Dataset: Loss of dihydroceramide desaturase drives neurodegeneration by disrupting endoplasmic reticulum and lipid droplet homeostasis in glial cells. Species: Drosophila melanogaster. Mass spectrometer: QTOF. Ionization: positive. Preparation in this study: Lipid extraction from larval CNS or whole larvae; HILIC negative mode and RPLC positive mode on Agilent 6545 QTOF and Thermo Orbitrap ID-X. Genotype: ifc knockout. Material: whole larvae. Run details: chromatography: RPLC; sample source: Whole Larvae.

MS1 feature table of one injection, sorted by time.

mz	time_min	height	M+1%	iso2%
786.400	1.25	2.2e3	-	-
835.409	1.25	2.2e3	122	-
1258.190	1.25	2.2e3	-	-
1190.001	1.25	2.1e3	-	-
1467.041	1.25	2.0e3	-	-
789.937	1.25	1.9e3	-	-
712.868	1.25	1.9e3	131	-
168.066	1.25	1.8e3	-	-
96.044	1.25	1.8e3	-	-
912.419	1.26	9.1e3	92	-
405.010	1.26	5.2e3	-	-
144.065	1.26	4.9e3	-	-
138.055	1.26	4.7e3	-	-
741.423	1.26	4.4e3	-	-
1257.894	1.26	3.9e3	-	-
1100.784	1.26	3.1e3	-	-
790.927	1.26	3.1e3	98	-
1100.534	1.26	3.1e3	-	-
847.459	1.26	2.9e3	81	-
548.858	1.26	2.8e3	-	-
630.829	1.26	2.8e3	-	-
126.055	1.26	2.6e3	-	-
742.414	1.26	2.6e3	-	-
724.376	1.26	2.4e3	-	-
524.267	1.26	2.3e3	-	-
664.855	1.26	2.1e3	-	-
1165.183	1.26	2.1e3	-	-
588.833	1.26	2.0e3	-	-
1164.932	1.26	2.0e3	-	-
866.442	1.26	1.8e3	-	-
1103.535	1.26	1.8e3	-	-
599.854	1.26	1.8e3	-	-
848.455	1.26	1.8e3	-	-
864.444	1.26	1.8e3	-	-
669.350	1.26	1.8e3	-	-
679.356	1.26	1.8e3	-	-
1258.320	1.26	1.4e3	-	-
645.847	1.27	7.5e3	41	-
608.949	1.27	5.5e3	64	-
1257.613	1.27	4.1e3	-	-
1257.751	1.27	4.1e3	-	-
1100.658	1.27	3.9e3	-	-
622.346	1.27	3.5e3	64	-
528.312	1.27	3.4e3	-	-
630.362	1.27	3.3e3	-	-
768.536	1.27	3.2e3	-	-
676.352	1.27	2.8e3	-	-
1100.412	1.27	2.6e3	-	-
660.338	1.27	2.6e3	-	-
744.082	1.27	2.6e3	-	-
840.082	1.27	2.5e3	-	-
1008.500	1.27	2.5e3	-	-
1290.665	1.27	2.4e3	86	-
1467.209	1.27	2.4e3	-	-
879.461	1.27	2.2e3	-	-
849.940	1.27	2.2e3	108	-
819.419	1.27	2.2e3	82	-
695.388	1.27	2.2e3	-	-
475.274	1.27	2.1e3	-	-
663.827	1.27	2.1e3	-	-
764.409	1.27	2.0e3	91	-
616.323	1.27	2.0e3	-	-
887.468	1.27	2.0e3	-	-
881.002	1.27	1.9e3	-	-
949.521	1.27	1.9e3	-	-
702.365	1.27	1.9e3	-	-
671.363	1.27	1.8e3	-	-
696.395	1.27	1.8e3	-	-
732.891	1.27	1.6e3	-	-
869.130	1.28	7.8e3	38	-
243.183	1.28	5.9e3	-	-
786.164	1.28	5.4e3	40	-
438.011	1.28	5.2e3	-	-
287.244	1.28	4.2e3	-	-
685.421	1.28	4.0e3	-	-
827.470	1.28	3.8e3	51	-
188.116	1.28	3.6e3	-	-
350.225	1.28	3.4e3	-	-
878.469	1.28	3.4e3	-	-
457.275	1.28	3.3e3	-	-
770.413	1.28	2.9e3	-	-
571.824	1.28	2.3e3	94	-
257.150	1.28	2.3e3	-	-
403.723	1.28	2.3e3	-	-
663.572	1.28	2.2e3	-	-
604.304	1.28	2.0e3	-	-
882.898	1.28	1.8e3	-	-
568.307	1.28	1.8e3	-	-
542.068	1.29	9.3e3	-	-
202.132	1.29	8.1e3	-	-
613.159	1.29	4.8e3	-	-
642.389	1.29	4.7e3	-	-
889.900	1.29	3.9e3	82	-
404.245	1.29	3.4e3	-	-
385.712	1.29	3.3e3	-	-
925.155	1.29	3.1e3	-	-
617.355	1.29	2.6e3	-	-
689.076	1.29	2.5e3	-	-
470.296	1.29	2.4e3	-	-
661.338	1.29	1.9e3	-	-
